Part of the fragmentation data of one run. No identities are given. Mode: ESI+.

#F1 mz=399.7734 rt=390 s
**5-25%** 144.1039, 257.2506, 304.0121, 322.2163
**25-100%** 95.0903, 107.9683, 119.0893, 123.1191, 218.8957, 226.9074, 236.9634, 247.0404, 280.2335, 283.2741, 295.1950, 301.9129, 309.8663, 319.2019, 321.2161, 321.9349, 322.9034, 323.8840, 329.8858, 333.2495, 338.9075, 339.2226, 340.8779, 341.2696, 344.8504, 351.1321, 355.2200, 356.9212, 358.2620, 359.2562, 371.3749, 397.3036

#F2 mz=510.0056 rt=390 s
**5-25%** 162.0947, 233.1281, 265.1954, 316.2716, 335.0970, 336.8845, 366.3029, 384.8476, 389.9025, 390.8855, 405.8483, 414.8586, 420.8511, 433.9884, 460.2067, 462.1898, 478.3303
**25-100%** 104.1074, 184.0737, 213.1841, 339.2931, 371.1757, 377.8655, 388.9001, 400.1949, 407.8675, 420.8797, 422.7885, 438.3193, 439.7538, 439.8372, 447.2266, 456.2489, 464.1729, 507.8015, 508.2868

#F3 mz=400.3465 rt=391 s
**5-25%** 96.0846, 109.1048, 114.1337, 250.9408, 287.1015, 332.8965
**25-100%** 100.0737, 123.1279, 136.9279, 137.1422, 145.1053, 163.0192, 192.9496, 213.0040, 242.9379, 252.8676, 257.2538, 278.8659, 281.9051, 283.2673, 284.8835, 296.8749, 298.9016, 313.2072, 321.2146, 321.3817, 331.2214, 339.2212, 340.2198, 340.2572, 341.2675, 345.3791, 354.6951, 358.2460, 369.8424, 400.3452

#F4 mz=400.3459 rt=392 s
**5-25%** 123.1192, 125.1324, 129.0840, 145.1042, 164.9476, 170.0655, 201.1910, 245.9811, 254.1509, 260.9121, 279.9837, 283.2788, 295.8985, 314.0457, 319.8885, 338.9845, 349.1918, 359.1883
**25-100%** 109.1015, 125.0014, 141.1661, 144.0981, 163.0175, 167.1480, 239.0913, 239.2369, 257.2487, 278.8692, 295.2064, 314.2002, 321.2161, 331.2180, 339.2246, 341.2734, 357.2334, 400.3431

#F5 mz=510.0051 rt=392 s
**5-25%** 104.1071, 153.1702, 166.1716, 184.0726, 186.0731, 215.0042, 235.1655, 308.6798, 336.3295, 339.2907, 367.2978, 370.8764, 386.8472, 386.9176, 388.9073, 398.8066, 399.9879, 400.9078, 405.8483, 413.0689, 426.8449, 427.3513, 445.5194, 446.5198, 448.1319, 448.8611, 451.3268, 456.2447, 461.2234, 476.3085, 487.1939, 488.9790, 502.7391, 504.3576, 508.3000
**25-100%** 508.3791

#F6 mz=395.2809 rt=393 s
**5-25%** 135.1151, 179.0709, 222.0234, 239.0051, 253.9733, 262.9283, 271.8745, 288.9085, 291.9202, 296.2067, 296.8612, 297.0464, 311.8699, 316.9586, 317.1783, 318.8926, 320.3514, 325.0706, 332.2178, 336.9320, 343.0345, 343.8791, 348.8948, 354.8995, 355.1750, 359.8940, 362.0493, 363.8958, 366.9088, 372.7915, 377.9120, 382.2926, 388.8893, 393.1868
**25-100%** 372.2764, 395.2813

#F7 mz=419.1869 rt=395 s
**25-100%** 149.0213, 150.0483, 163.0234, 180.9635, 184.0749, 185.1404, 189.0713, 216.8934, 222.9942, 247.9735, 262.8767, 268.1562, 272.9190, 273.2347, 285.8787, 295.1082, 300.0450, 303.2076, 309.8698, 310.2062, 311.8805, 313.2040, 321.2112, 321.8964, 324.8912, 327.8827, 329.2102, 331.2091, 339.2162, 340.2351, 342.8355, 357.2296, 360.9746, 372.2768, 394.8974, 419.1855

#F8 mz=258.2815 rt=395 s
**5-25%** 130.9353, 132.9057, 158.9429, 165.0703, 175.0062, 188.0547, 190.8680, 198.9245, 201.9228, 213.9170, 217.9352, 223.0744, 232.0567, 235.0800, 237.1136, 238.9251, 240.2004, 243.9689, 248.9397, 253.9484, 254.9529
**25-100%** 105.9471, 173.9468, 176.9043, 200.9293, 214.0801, 214.9400, 216.2228, 216.9333, 218.9411, 231.9324, 234.9443, 235.9545, 236.9503, 237.9448

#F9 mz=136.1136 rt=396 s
**5-25%** 103.0561, 108.0779, 116.9360, 116.9898, 120.9404
**25-100%** 95.0593, 98.9461, 106.0639, 115.0605, 118.0599, 120.0796, 121.0900, 122.0966, 133.9770, 134.0945, 136.1114

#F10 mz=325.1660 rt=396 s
**25-100%** 104.9865, 105.0742, 121.0170, 144.0036, 156.9918, 157.0991, 160.9893, 180.9587, 184.0776, 202.9677, 226.9074, 226.9404, 228.8723, 230.9393, 236.9389, 242.9131, 244.9179, 248.9585, 250.9439, 251.1205, 251.9096, 254.9162, 260.9378, 261.1436, 262.9316, 263.9071, 270.9237, 274.8821, 276.0977, 278.9523, 280.9366, 284.8466, 290.9010, 315.3697, 323.1394, 323.2181

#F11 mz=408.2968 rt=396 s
**25-100%** 91.0509, 93.0693, 95.0858, 105.0762, 106.0844, 107.0826, 109.1024, 119.0133, 119.0860, 121.1053, 135.0018, 135.1210, 136.0457, 147.0478, 175.1484, 189.1671, 210.0978, 214.9400, 223.9283, 224.9152, 259.1694, 263.9071, 295.2056, 310.9168, 311.1393, 313.2172, 327.8971, 330.9277, 331.1812, 331.2148, 331.2530, 339.8865, 340.3820, 348.3109, 355.8692, 370.8996

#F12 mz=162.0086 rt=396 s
**5-25%** 134.9417, 153.0249
**25-100%** 88.9514, 115.9695, 119.0720, 120.0818, 120.9251, 131.0492, 133.9779, 135.1045, 140.9699, 142.9879, 145.0822, 148.1116, 149.1185, 154.9636, 160.1017

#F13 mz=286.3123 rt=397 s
**5-25%** 98.9936, 105.1191, 118.9222, 123.1191, 134.9417, 136.9558, 145.1019, 151.1082, 154.9438, 156.9843, 158.8676, 161.0903, 171.0142, 180.9582, 181.0310, 198.9193, 202.8883, 208.9282, 209.1095, 210.0862, 212.9372, 215.0217, 216.9198, 223.9075, 223.9432, 231.9263, 232.1446, 242.9255, 244.9210, 250.9092, 250.9723, 251.9001, 260.9121, 261.9804, 269.9255
**25-100%** 284.3327

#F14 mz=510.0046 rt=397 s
**5-25%** 113.1006, 185.0726, 240.9227, 256.0359, 340.2989, 366.3106, 371.8967, 388.9010, 389.9103, 421.8765, 428.4258, 466.1045, 467.7989, 481.2423, 487.2554, 508.3056
**25-100%** 104.1065, 158.9705, 166.0896, 307.1258, 328.0737, 339.2908, 371.2829, 381.7869, 387.8306, 419.2848, 422.8213, 446.8016, 448.8864, 461.8562, 469.2592, 473.7493, 478.8746, 501.8426, 508.2668, 508.3809

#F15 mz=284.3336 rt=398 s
**5-25%** 123.0418, 136.9296, 144.9964, 146.9923, 166.9628, 170.9621, 174.9088, 178.9644, 180.9052, 198.9199, 198.9699, 203.0584, 207.8967, 216.8934, 216.9228, 220.8920, 222.9882, 224.9092, 229.9756, 233.9036, 234.9528, 236.9144, 238.0523, 242.9565, 248.9460, 252.9056, 252.9483, 260.9311, 261.8967, 262.9316, 267.9151, 272.9223, 282.1290
**25-100%** 269.9239, 284.3321

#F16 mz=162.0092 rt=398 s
**5-25%** 122.0152, 150.9541
**25-100%** 118.0664, 120.9426, 121.0652, 124.9756, 130.0668, 133.9806, 134.0976, 134.9463, 145.0755, 146.0840, 148.9484, 149.1209, 151.9926, 152.9501

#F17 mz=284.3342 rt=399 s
**5-25%** 136.9326, 147.0309, 152.9535, 154.9438, 166.9216, 172.9583, 174.8904, 180.9106, 184.9346, 191.0688, 195.9106, 196.9202, 199.9339, 212.9895, 215.8893, 220.9896, 226.9171, 230.9333, 230.9908, 234.9305, 237.9172, 243.9254, 243.9689, 244.9117, 254.9225, 255.9595, 257.1548, 263.9394, 264.9945, 267.9216, 268.1660, 270.9237, 278.9024
**25-100%** 118.9194, 216.9298, 284.3345

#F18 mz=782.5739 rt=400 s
**5-25%** 105.1068, 146.9831, 147.9832, 148.9848, 332.0836, 373.6874, 377.2198, 377.7727, 389.2897, 504.3379, 527.3394, 540.7919, 550.7836, 552.3587, 564.8564, 601.5032, 622.2477, 667.0206, 674.6650, 680.7059, 683.6116, 706.7410, 715.2902, 717.6821, 723.4905, 725.4874, 764.7560
**25-100%** 136.0815, 163.1505, 184.0777, 363.3000, 577.5309, 599.5061, 600.5031, 724.5004, 782.5727

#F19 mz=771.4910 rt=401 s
**5-25%** 104.1053, 122.1054, 146.9826, 155.0850, 176.9996, 185.0788, 195.0007, 361.2734, 441.2617, 449.2448, 450.2494, 479.2318, 509.3786, 563.3722, 574.7568, 597.2497, 613.9995, 623.4100, 635.1421, 643.7276, 666.7020, 683.2213, 684.3506, 703.3326, 704.7161, 709.4988, 710.5172, 723.5053, 733.7121, 739.6648, 749.5813, 753.6899, 768.5527, 769.5461
**25-100%** 184.0751, 771.4983

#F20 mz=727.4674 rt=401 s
**5-25%** 133.9839, 149.1525, 199.1468, 203.0584, 265.1727, 305.2800, 335.2536, 337.3047, 339.2960, 354.2792, 416.8432, 461.2362, 496.8883, 524.8013, 534.2078, 544.5254, 544.7469, 545.2394, 545.4951, 547.2861, 550.7742, 598.7535, 601.7650, 609.7411, 630.1813, 642.7281, 666.3217, 667.8073, 668.5017, 669.4797, 694.3099, 698.7324, 707.1379, 725.2300
**25-100%** 620.2189, 727.4636

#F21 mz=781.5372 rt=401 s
**5-25%** 134.9971, 146.9802, 184.0733, 185.0699, 213.1696, 216.1028, 244.1306, 307.1467, 389.3054, 390.2995, 413.1012, 470.2384, 518.7959, 526.3226, 577.5255, 578.8147, 594.3544, 596.5252, 599.5063, 600.5079, 616.7593, 624.2898, 642.7231, 645.3495, 646.2295, 647.2924, 666.7020, 668.3165, 686.7007, 691.6641, 721.5046, 723.5022, 724.4967, 777.4612, 777.5112
**25-100%** 781.5374

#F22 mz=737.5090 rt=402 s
**0-5%** 133.0870, 135.1035, 168.9591, 186.0812, 230.9756, 302.0063, 398.9020, 400.8799, 455.1910, 486.8118, 526.2841, 538.7991, 549.3506, 571.3313, 581.2208, 590.7984, 617.4465, 622.7493, 675.3940, 707.5031, 726.8818, 734.5533
**5-25%** 164.0134, 185.0803, 496.3605, 502.8998, 557.2997, 579.3559, 664.1863, 672.7330, 675.0165, 681.4954, 682.7480, 735.5825
**25-100%** 184.0745, 737.5104

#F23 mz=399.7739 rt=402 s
**25-100%** 109.1003, 115.9567, 125.0923, 155.1817, 181.0248, 184.0695, 194.9276, 207.0511, 216.9902, 244.9491, 274.9019, 292.8935, 313.2164, 314.8963, 315.1577, 316.9126, 319.9526, 321.2102, 321.3745, 323.8625, 326.9464, 331.2186, 338.8877, 339.2259, 340.2339, 340.8815, 349.2290, 357.2350, 359.8638, 361.3755, 365.2030, 366.8860, 369.2647, 371.2752, 376.7908, 388.0576

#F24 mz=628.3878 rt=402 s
**25-100%** 94.0607, 109.1045, 110.0691, 112.0364, 119.0893, 122.0548, 128.0703, 134.0600, 134.9992, 140.0687, 152.0722, 188.0881, 206.1071, 207.1055, 220.0380, 266.1718, 276.0646, 277.0774, 293.1558, 382.8726, 393.2973, 406.2172, 421.0716, 504.3469, 516.7943, 535.1281, 544.3513, 545.3369, 549.0847, 556.3370, 561.1448, 574.3990, 575.3390, 604.2006, 625.4241, 626.3552

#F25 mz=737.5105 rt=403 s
**5-25%** 104.1074, 125.0022, 177.1161, 184.1046, 185.0791, 263.1027, 278.9124, 295.1629, 327.9367, 397.2184, 413.2711, 419.2318, 466.8911, 469.3153, 478.3477, 520.2611, 544.0690, 554.8358, 562.3381, 628.2892, 640.7670, 642.8493, 658.6840, 660.9846, 662.0595, 678.0033, 679.2165, 680.9396, 711.9568, 726.1469, 733.9385, 734.5624, 735.4058, 735.5764
**25-100%** 184.0745, 737.5148

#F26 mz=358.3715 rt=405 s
**0-5%** 95.0865, 102.0911, 103.1026, 104.0708, 118.9243, 120.1036, 136.9279, 160.9868, 175.1458, 195.9161, 231.9324, 243.2575, 250.8714, 251.9191, 258.0908, 272.9420, 290.8976, 295.3099, 296.3277, 297.3346, 302.8993, 305.8923, 310.3168, 312.2656, 314.9246, 315.3397, 332.9196, 335.3484, 340.4156, 342.3708, 355.6891
**5-25%** 106.0866, 314.3421, 341.3634
**25-100%** 340.3612, 358.3711

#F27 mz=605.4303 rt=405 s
**0-5%** 120.0818, 131.0788, 133.0549, 133.1467, 134.0922, 176.8461, 207.0998, 210.9756, 285.0482, 315.9779, 329.2138, 330.9132, 404.8265, 406.8392, 412.2522, 428.9738, 432.8490, 437.8528, 439.8581, 442.4875, 476.8124, 477.2297, 488.7898, 495.0710, 496.8395, 514.1329, 515.1939, 527.2982, 532.8241, 534.3918, 541.3104, 547.2908, 598.7000, 599.4794, 602.7486
**25-100%** 605.4279

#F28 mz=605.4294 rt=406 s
**0-5%** 249.0716, 249.9172, 332.9001, 332.9473, 341.3042, 368.2520, 375.1739, 415.2803, 417.0586, 423.7835, 429.2789, 437.2283, 439.3157, 447.3023, 449.1942, 454.0241, 461.2832, 462.8661, 466.8739, 474.8155, 478.2172, 478.8571, 480.2692, 490.2781, 495.2349, 502.3153, 502.9935, 504.8252, 506.1989, 513.2578, 513.8125, 515.8174, 532.8654, 577.3935, 579.5715
**25-100%** 605.4304

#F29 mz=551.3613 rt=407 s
**0-5%** 111.9690, 120.9667, 197.1549, 277.1901, 287.1420, 334.8566, 338.3106, 339.2264, 339.9709, 395.4869, 414.8303, 434.8719, 451.3818, 454.9703, 478.3695, 478.8746, 488.8514
**5-25%** 117.9562, 123.1147, 134.9393, 158.9655, 184.0695, 184.9481, 199.1187, 286.0908, 312.1301, 378.8372, 387.9283, 424.4475, 424.4844, 435.1667, 464.8078, 466.8524, 474.2259, 548.3808
**25-100%** 551.3634

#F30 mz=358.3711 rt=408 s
**0-5%** 149.0577, 207.9369, 210.0026, 241.0896, 252.9341, 256.8709, 262.8896, 267.9607, 269.9353, 278.8925, 280.8902, 288.9152, 289.2638, 289.3145, 294.9065, 296.8647, 300.9144, 314.3508, 330.8770, 340.8669, 341.2417, 344.3960, 356.1058
**5-25%** 102.0928, 106.0878, 215.8922, 242.9193, 260.9056, 265.1403, 292.9173, 302.8889, 311.8770, 320.8966, 340.3604, 341.3625
**25-100%** 358.3713

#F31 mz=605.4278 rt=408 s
**5-25%** 140.1511, 225.2585, 228.9776, 249.1093, 258.1196, 262.9187, 272.8894, 278.1086, 363.8920, 380.9047, 386.1038, 406.8392, 413.2631, 424.7879, 437.1909, 470.8212, 472.8184, 478.3347, 487.2993, 493.1820, 495.0843, 506.3064, 519.8436, 533.9502, 534.1020, 535.1558, 538.7759, 551.3909, 561.0693, 562.3051, 562.8527, 569.7769, 569.8196, 595.2135
**25-100%** 104.1108, 605.4341

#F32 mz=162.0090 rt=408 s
**5-25%** 97.9883, 101.9479, 116.9314, 119.9510, 120.9470, 122.0174, 124.9766, 138.9521, 139.1023, 143.0617, 145.0851, 146.9103, 147.0454
**25-100%** 88.9551, 107.0726, 118.0643, 128.9208, 133.9782, 134.0966, 135.1051, 142.9821, 146.0874, 148.1092, 151.9926, 153.9569, 156.9694

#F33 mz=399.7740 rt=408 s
**5-25%** 139.0131, 155.0429, 163.0183, 181.0284, 200.1141, 224.9032, 241.9463, 254.2461, 262.0868, 263.8780, 289.8835, 290.8976, 295.1945, 295.8608, 297.1837, 311.8980, 311.9262, 314.2258, 318.8784, 320.8859, 322.2220, 326.9248, 327.8791, 335.1844, 347.1160, 348.9055, 351.4230, 357.2214, 375.8449, 380.2602, 397.2923
**25-100%** 135.0030, 313.2106, 331.2268, 339.2227, 340.2247

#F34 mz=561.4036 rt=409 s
**5-25%** 91.0566, 175.0536, 191.0743, 195.0090, 201.1063, 209.0836, 224.1368, 242.9255, 247.2062, 264.9654, 265.0950, 308.8827, 310.9041, 316.0982, 333.2561, 376.2270, 395.4869, 417.3310, 420.7735, 424.8371, 430.1411, 451.8597, 462.8062, 466.8223, 467.1964, 472.2430, 477.2515, 489.8376, 490.7806, 498.5133, 509.7964, 512.8025, 523.7988, 559.3076
**25-100%** 175.1537, 561.4016

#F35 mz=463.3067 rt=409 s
**5-25%** 137.0607, 142.0637, 196.0136, 221.0547, 237.0737, 282.8382, 290.9010, 306.8852, 310.8831, 316.1088, 319.0952, 321.2073, 323.2256, 324.8948, 331.2246, 335.2609, 339.2216, 341.2344, 343.2299, 352.8810, 354.8750, 355.2013, 356.9212, 359.2562, 361.9167, 362.2046, 368.8250, 388.0341, 396.8417, 421.2350, 433.1844, 436.2384, 442.1987, 451.0521, 451.2465
**25-100%** 463.3102

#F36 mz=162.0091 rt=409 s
**5-25%** 133.0778, 134.9417
**25-100%** 88.9551, 103.9572, 124.9754, 125.9329, 129.0429, 131.0606, 133.9845, 134.0981, 135.1059, 136.1117, 140.0286, 140.9652, 141.0266, 142.9832, 145.0779, 146.0865, 147.1033, 149.1209, 152.9584

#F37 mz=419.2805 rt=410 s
**5-25%** 104.1094, 134.9971, 148.0559, 155.0702, 166.0690, 216.9814, 221.1198, 233.0552, 236.2440, 244.0746, 273.8865, 294.1414, 294.9133, 295.1953, 295.2484, 303.8421, 304.8476, 306.8557, 321.2074, 326.8420, 331.2228, 333.1689, 334.8420, 336.1616, 337.2097, 339.2224, 340.2273, 351.0351, 351.8783, 354.6838, 357.2409, 362.2121, 365.2347, 366.8669, 369.3565
**25-100%** 419.2799

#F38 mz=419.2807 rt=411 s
**5-25%** 111.1219, 211.0306, 226.9344, 235.1380, 240.0401, 258.9388, 292.8799, 312.8852, 313.2104, 320.3300, 322.2028, 324.8769, 330.8698, 337.1950, 338.9112, 342.2535, 361.3642, 373.0875
**25-100%** 124.9989, 162.9472, 163.0166, 184.0779, 226.1106, 256.8582, 265.1112, 320.9430, 321.2060, 331.2195, 331.2250, 339.2263, 340.2310, 357.2357, 357.8694, 361.2204, 371.2216, 419.2791

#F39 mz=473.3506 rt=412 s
**5-25%** 128.0838, 135.0041, 214.9137, 216.9169, 250.9376, 258.0013, 268.8834, 271.1137, 271.3169, 282.1491, 292.1310, 292.8969, 295.1287, 301.1423, 306.8782, 307.2200, 315.9001, 322.9105, 329.9979, 339.8792, 343.1156, 343.1893, 343.9861, 351.1358, 357.8731, 359.2788, 369.3833, 378.2099, 382.1720, 387.1604, 397.2501, 402.8828, 403.1984, 406.1731, 432.8490
**25-100%** 473.3494

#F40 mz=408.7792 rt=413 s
**25-100%** 109.1024, 133.0882, 160.1143, 177.1055, 180.9427, 207.0654, 221.9819, 224.9301, 239.2483, 242.9627, 250.7832, 265.2765, 268.1562, 282.9051, 292.9037, 295.1993, 299.9106, 307.8691, 313.2074, 314.2045, 318.8784, 324.2279, 329.1344, 330.8553, 331.2192, 338.1862, 338.8856, 339.2230, 339.3803, 351.8671, 355.0850, 357.2462, 363.0383, 369.2303, 370.8866, 388.8924

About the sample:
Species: Homo sapiens
Acquired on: maXis
Sample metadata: method: Bruker maXis qTOF, positive mode, LC-MS/MS; clinical group: cystic fibrosis; material: sputum; extract: ethyl acetate then methanol
Title: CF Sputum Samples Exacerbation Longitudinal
